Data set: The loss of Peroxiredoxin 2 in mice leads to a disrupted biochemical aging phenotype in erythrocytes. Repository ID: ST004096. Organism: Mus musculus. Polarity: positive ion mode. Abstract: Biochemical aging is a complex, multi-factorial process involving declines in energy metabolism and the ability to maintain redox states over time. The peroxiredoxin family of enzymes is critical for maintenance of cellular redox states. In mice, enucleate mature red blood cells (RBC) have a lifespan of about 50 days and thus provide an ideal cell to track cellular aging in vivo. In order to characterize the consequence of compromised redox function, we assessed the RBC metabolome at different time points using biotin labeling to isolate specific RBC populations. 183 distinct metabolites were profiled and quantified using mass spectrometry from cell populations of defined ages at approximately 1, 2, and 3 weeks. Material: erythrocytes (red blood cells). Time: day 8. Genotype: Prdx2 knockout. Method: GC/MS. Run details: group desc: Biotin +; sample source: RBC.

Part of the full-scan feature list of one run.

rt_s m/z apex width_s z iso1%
629 96.1 8.3e4 3 - -
629 281.1 1.0e5 2 - -
630 146.3 7.7e4 2 - -
630 428.1 7.6e4 1 - -
631 188.3 8.6e4 1 - -
631 428.4 1.3e5 1 1 36
631 72.1 1.3e5 2 - -
631 518.1 1.1e5 1 - -
631 403.4 8.4e4 1 1 23
631 189.2 7.2e4 1 - -
631 174.1 6.7e4 1 - -
631 72.5 2.2e5 2 - -
631 209.1 9.3e4 5 - -
632 206.6 1.2e5 2 - -
633 71.6 6.7e4 2 - -
635 193.2 8.3e4 2 - -
636 190.7 8.0e4 2 - -
636 72.4 6.2e4 3 - -
636 90.0 2.1e5 1 - -
636 104.1 1.8e5 2 - -
636 147.9 1.1e5 2 - -
636 56.1 1.0e5 2 - -
636 120.0 9.6e4 2 - -
636 79.1 8.6e4 2 - -
636 119.2 7.8e4 1 - -
636 96.2 6.5e4 2 - -
636 89.3 5.9e4 2 - -
637 133.2 2.6e5 1 - -
637 105.0 2.2e5 1 - -
637 55.1 2.2e5 2 - -
637 65.1 2.0e5 1 - -
637 77.1 1.7e5 1 - -
637 71.1 1.6e5 2 - -
637 78.1 1.5e5 1 - -
637 69.1 9.4e4 1 - -
637 117.3 7.4e4 1 - -
637 132.3 7.0e4 1 - -
637 148.1 6.9e4 2 - -
637 134.1 6.5e4 2 - -
637 53.2 6.0e4 1 - -
639 206.3 1.4e5 2 - -
641 91.1 8.3e4 1 - -
641 221.0 7.3e4 1 - -
643 154.2 2.2e5 2 - -
644 72.3 2.6e5 2 - -
644 200.2 1.3e5 1 - -
644 206.4 1.1e5 2 - -
644 191.1 1.1e5 2 - -
644 132.9 1.0e5 3 - -
644 299.2 9.7e4 1 - -
644 113.2 7.1e4 2 - -
644 145.4 7.1e4 2 - -
644 315.0 6.9e4 1 - -
644 193.2 6.2e4 2 - -
644 149.1 6.2e4 2 - -
644 75.1 2.2e5 3 - -
644 228.2 2.1e5 1 - -
644 316.4 2.0e5 1 - -
644 218.2 1.9e5 1 - -
644 173.0 1.8e5 1 - -
644 59.1 1.8e5 1 - -
644 155.2 1.6e5 1 - -
644 133.1 1.6e5 1 - -
644 146.1 1.5e5 2 - -
644 114.2 1.4e5 1 - -
644 102.1 1.4e5 1 - -
644 214.2 1.1e5 1 1 16
644 88.2 9.1e4 1 - -
644 55.3 8.9e4 2 - -
644 329.3 8.7e4 1 - -
644 117.1 8.0e4 1 - -
644 131.2 7.7e4 2 - -
644 112.1 7.6e4 2 - -
644 201.2 7.5e4 1 - -
644 87.5 7.4e4 1 - -
644 69.2 7.3e4 2 - -
644 132.1 7.2e4 2 - -
644 126.1 7.0e4 1 - -
644 97.2 5.9e4 1 - -
645 100.1 2.0e5 1 - -
645 86.0 1.5e5 1 - -
645 186.4 1.0e5 2 - -
645 70.3 9.0e4 1 - -
645 130.9 7.4e4 1 - -
645 96.1 7.2e4 3 - -
645 151.3 6.5e4 1 - -
645 148.1 1.0e5 2 - -
645 71.1 7.2e4 2 - -
645 206.0 6.5e4 1 - -
646 281.1 1.0e5 1 - -
646 68.8 7.3e4 3 - -
647 327.0 5.9e4 1 - -
647 71.9 6.7e4 1 - -
647 242.9 7.1e4 1 - -
647 75.9 6.6e4 1 - -
647 117.2 5.9e4 2 - -
648 55.1 9.9e4 2 - -
648 96.0 6.4e4 2 - -
648 206.4 1.1e5 1 - -
648 129.0 6.6e4 2 - -
648 133.1 9.1e4 4 - -
648 146.1 6.3e4 1 - -
649 56.1 6.0e4 1 - -
651 191.1 8.0e4 3 - -
651 96.1 8.6e4 1 - -
653 209.1 1.0e5 4 - -
653 117.1 7.9e4 1 - -
653 77.0 8.0e4 2 - -
653 149.1 6.2e4 5 - -
653 318.2 5.9e4 2 - -
654 131.1 6.2e4 1 - -
654 147.9 6.6e4 1 - -
656 72.3 1.1e5 3 - -
657 148.1 9.1e4 8 - -
657 299.3 1.0e5 1 - -
658 209.4 9.0e4 1 - -
658 146.5 1.4e5 1 - -
658 149.1 1.1e5 2 - -
659 73.4 8.8e4 1 - -
659 281.1 8.4e4 1 - -
661 96.1 7.2e4 2 - -
661 72.5 1.2e5 2 - -
662 146.7 1.6e5 3 - -
662 299.3 6.0e4 1 - -
663 133.1 5.9e4 2 - -
664 149.1 6.3e4 2 - -
666 281.6 6.3e4 1 - -
667 74.3 7.2e4 3 - -
667 166.3 6.4e4 1 1 14
667 135.2 6.2e4 1 - -
668 208.1 1.6e5 2 - -
668 281.0 8.4e4 2 - -
669 191.2 7.4e4 2 - -
669 69.0 6.0e4 3 - -
669 146.2 6.3e4 2 - -
670 206.4 1.0e5 1 - -
670 72.1 7.7e4 4 - -
671 281.0 8.6e4 1 - -
671 209.1 7.8e4 5 - -
673 146.8 1.7e5 3 - -
673 75.3 9.1e4 2 - -
673 205.8 7.0e4 2 - -
674 299.1 6.7e4 2 - -
674 96.0 1.0e5 2 - -
675 281.1 1.1e5 2 1 23
676 267.1 5.9e4 1 - -
676 133.2 6.5e4 2 - -
677 280.8 9.0e4 3 - -
677 133.0 9.8e4 2 - -
678 206.4 1.3e5 2 - -
678 191.1 8.7e4 1 - -
679 72.8 1.4e5 2 - -
680 282.0 6.2e4 2 - -
680 209.2 8.4e4 5 - -
681 148.1 6.8e4 2 - -
682 312.5 1.5e5 1 - -
682 61.0 9.6e4 1 - -
682 285.3 9.3e4 1 - -
682 201.2 9.0e4 1 - -
682 128.3 7.3e4 1 - -
682 83.2 7.3e4 1 - -
682 143.1 7.2e4 2 - -
682 59.1 6.9e4 1 - -
682 56.1 6.8e4 1 - -
682 79.2 6.6e4 1 - -
682 193.2 6.0e4 1 - -
682 131.1 2.0e5 2 - -
682 133.1 1.4e5 1 - -
682 57.2 1.3e5 1 - -
682 69.1 1.2e5 2 - -
682 146.2 9.0e4 2 - -
682 67.2 8.8e4 1 - -
682 68.5 8.6e4 1 - -
682 115.3 8.6e4 2 - -
682 144.3 8.2e4 3 - -
682 283.4 6.6e4 2 - -
682 70.4 5.9e4 1 - -
682 81.0 5.9e4 1 - -
682 206.4 1.1e5 5 - -
682 58.1 7.3e4 2 - -
684 280.7 6.2e4 2 - -
684 117.3 7.8e4 1 - -
684 76.8 6.5e4 1 - -
685 57.1 6.1e4 1 - -
686 282.2 7.4e4 1 - -
687 280.7 8.5e4 3 - -
687 191.2 6.1e4 2 - -
688 72.3 6.6e4 5 - -
689 59.2 7.2e4 2 - -
689 209.1 7.2e4 4 - -
690 93.0 6.1e4 1 - -
691 281.2 8.6e4 3 - -
692 193.1 1.1e5 1 1 23
693 204.2 1.3e5 2 - -
693 72.1 1.3e5 2 - -
693 221.2 9.2e4 2 1 20
693 149.1 8.2e4 2 - -
693 304.6 6.8e4 1 - -
693 132.4 6.3e4 2 - -
693 318.1 2.2e5 1 1 35
693 204.3 1.6e5 2 - -
693 133.0 1.2e5 2 - -
693 96.4 7.4e4 2 - -
693 265.3 7.2e4 2 - -
693 69.1 7.2e4 4 - -
693 205.0 6.3e4 3 - -
693 145.1 6.0e4 2 - -
693 189.1 5.9e4 2 - -
694 206.5 1.5e5 3 - -
695 282.1 6.1e4 1 - -
696 267.1 5.9e4 1 - -
697 96.1 7.6e4 3 - -
697 71.1 2.4e5 1 - -
697 69.1 1.9e5 2 - -
697 85.2 1.8e5 1 - -
697 70.2 1.5e5 2 - -
697 117.2 1.4e5 1 - -
697 119.1 1.3e5 1 - -
697 134.2 1.2e5 1 - -
697 79.1 8.6e4 1 - -
697 83.2 7.9e4 2 - -
697 88.8 7.0e4 2 - -
697 68.1 6.6e4 1 - -
697 67.1 6.5e4 1 - -
698 78.1 2.3e5 1 - -
698 104.1 2.1e5 1 - -
698 65.2 1.9e5 1 - -
698 56.1 1.5e5 1 - -
698 77.2 1.5e5 2 - -
698 106.1 1.4e5 1 - -
698 103.1 9.8e4 2 - -
698 131.9 8.9e4 2 - -
698 89.9 8.2e4 1 - -
698 315.3 8.1e4 1 - -
698 74.1 7.8e4 2 - -
698 119.9 6.8e4 1 - -
698 53.9 5.9e4 1 - -
698 53.0 5.9e4 1 - -
698 114.9 6.8e4 1 - -
698 217.3 8.9e4 1 - -
698 72.5 1.9e5 2 - -
698 206.1 6.0e4 2 - -
699 76.7 7.7e4 1 - -
702 148.2 9.2e4 1 - -
702 206.7 1.6e5 2 - -
702 131.0 6.3e4 4 - -
702 149.1 6.1e4 2 - -
703 281.1 1.5e5 4 - -
704 299.1 1.5e5 5 - -
704 133.1 7.5e4 3 - -
704 146.7 1.2e5 2 - -
706 191.1 1.0e5 3 - -
706 74.5 8.1e4 2 - -
706 206.3 1.4e5 2 - -
707 147.3 1.8e5 1 - -
708 149.1 6.4e4 2 - -
709 281.0 7.9e4 3 - -
709 74.2 7.4e4 2 - -
709 72.4 1.1e5 3 - -
710 327.5 6.8e4 1 - -
710 75.0 2.4e5 3 - -
710 211.1 9.6e4 2 - -
710 205.1 6.6e4 1 - -
711 51.0 5.9e4 1 - -
712 206.2 8.6e4 2 - -
712 283.2 7.5e4 1 - -
713 281.1 9.9e4 2 - -
713 209.1 7.8e4 3 - -
713 74.2 7.3e4 3 - -
713 146.6 9.2e4 3 - -
714 208.1 1.5e5 7 - -
714 206.5 1.1e5 2 - -
714 148.2 9.6e4 3 - -
716 253.2 1.3e5 1 - -
716 314.3 7.2e4 2 - -
716 205.3 7.0e4 1 - -
716 133.0 2.8e5 1 1 12
716 369.0 2.1e5 2 - -
716 225.1 1.8e5 1 - -
716 217.2 1.5e5 1 1 17
716 385.2 1.5e5 1 - -
716 72.1 1.3e5 1 - -
716 227.2 1.3e5 1 - -
716 243.1 1.2e5 1 - -
716 195.1 1.2e5 2 1 24
716 313.2 1.1e5 1 - -
716 314.0 1.0e5 2 - -
716 210.1 1.0e5 1 - -
716 341.0 1.0e5 1 - -
716 302.3 9.1e4 2 - -
716 268.1 9.1e4 1 - -
716 389.2 8.8e4 1 - -
716 146.1 8.0e4 4 - -
716 285.2 7.8e4 1 - -
716 267.1 7.5e4 1 - -
716 55.0 7.3e4 1 - -
716 269.2 6.7e4 1 - -
716 282.5 6.5e4 2 - -
716 181.0 6.2e4 1 - -
716 295.4 6.1e4 2 - -
716 77.1 1.1e5 3 - -
716 283.1 9.7e4 1 - -
716 209.3 8.1e4 3 - -
716 193.1 7.3e4 2 - -
718 69.2 5.9e4 1 - -
719 205.1 7.5e4 1 - -
719 149.2 6.3e4 1 - -
721 191.1 1.0e5 4 - -
721 148.2 1.0e5 2 - -
721 227.1 1.0e5 1 - -
721 314.6 6.9e4 2 - -
721 299.2 2.7e5 1 1 21
721 206.6 1.9e5 1 - -
721 342.2 1.4e5 1 1 32
721 211.0 1.1e5 1 1 23
721 315.2 9.4e4 2 - -
721 242.4 6.7e4 1 - -
721 271.3 6.4e4 1 1 16
721 217.3 6.0e4 1 - -
721 72.4 2.2e5 1 - -
721 131.2 6.3e4 1 - -
722 206.1 1.4e5 2 - -
722 74.2 9.4e4 1 - -
723 81.1 1.0e5 1 - -
723 76.2 6.3e4 1 - -
723 131.1 6.7e4 3 - -
723 341.2 8.3e4 3 - -
724 95.2 8.5e4 3 - -
724 340.6 6.8e4 4 - -
724 82.2 5.9e4 2 - -
724 55.2 2.4e5 1 - -
724 339.4 1.8e5 1 - -
724 69.0 1.3e5 3 - -
724 116.1 1.2e5 1 - -
724 96.1 1.2e5 1 - -
724 206.5 1.1e5 6 - -
724 54.2 9.0e4 1 - -
724 97.0 8.2e4 1 - -
724 84.2 7.3e4 2 - -
724 98.2 7.2e4 1 - -
724 144.5 7.1e4 1 - -
724 68.2 7.0e4 2 - -
724 128.3 6.8e4 1 - -
724 75.8 6.4e4 1 - -
724 67.2 1.4e5 1 - -
724 74.0 1.1e5 5 - -
724 145.2 1.1e5 1 - -
724 83.2 8.6e4 1 - -
724 340.3 7.9e4 2 - -
724 132.2 7.1e4 1 - -
724 221.1 6.1e4 2 - -
724 191.0 7.7e4 1 - -
725 71.1 6.5e4 3 - -
726 129.2 8.7e4 2 - -
726 209.2 1.2e5 2 - -
728 149.1 6.7e4 2 - -
729 146.1 8.8e4 2 - -
729 191.0 7.6e4 5 - -
729 145.2 2.7e5 2 - -
729 201.2 8.9e4 1 - -
729 131.1 2.6e5 2 - -
729 72.3 2.4e5 2 - -
729 143.3 1.3e5 2 - -
729 69.1 1.1e5 2 - -
729 81.2 7.6e4 1 - -
729 83.1 6.3e4 2 - -
730 74.2 2.4e5 1 - -
730 133.1 1.9e5 2 - -
730 57.2 1.7e5 1 - -
730 116.2 1.6e5 2 - -
730 67.2 1.1e5 2 - -
730 56.1 1.0e5 1 - -
730 115.5 7.8e4 2 - -
731 205.6 6.0e4 3 - -
731 191.2 8.4e4 2 - -
731 193.1 6.5e4 2 - -
732 206.7 1.6e5 1 - -
732 281.1 1.2e5 6 - -
733 148.2 9.3e4 2 - -
734 191.2 6.9e4 3 - -
735 205.3 6.3e4 2 - -
736 206.1 6.4e4 3 - -
736 341.2 6.0e4 1 - -
737 282.1 6.7e4 1 - -
737 205.4 7.3e4 3 - -
737 74.7 8.5e4 2 - -
738 133.3 6.4e4 2 - -
739 77.0 7.4e4 4 - -
739 149.1 6.1e4 3 - -
740 96.1 6.1e4 4 - -
740 205.9 6.5e4 4 - -
741 73.8 7.5e4 4 - -
741 93.0 6.4e4 3 - -
742 204.2 1.4e5 1 - -
742 72.2 8.3e4 1 - -
743 130.9 6.0e4 2 - -
743 146.4 6.9e4 3 - -
743 193.2 6.3e4 2 - -
744 191.1 7.8e4 2 - -
744 149.0 6.5e4 1 - -
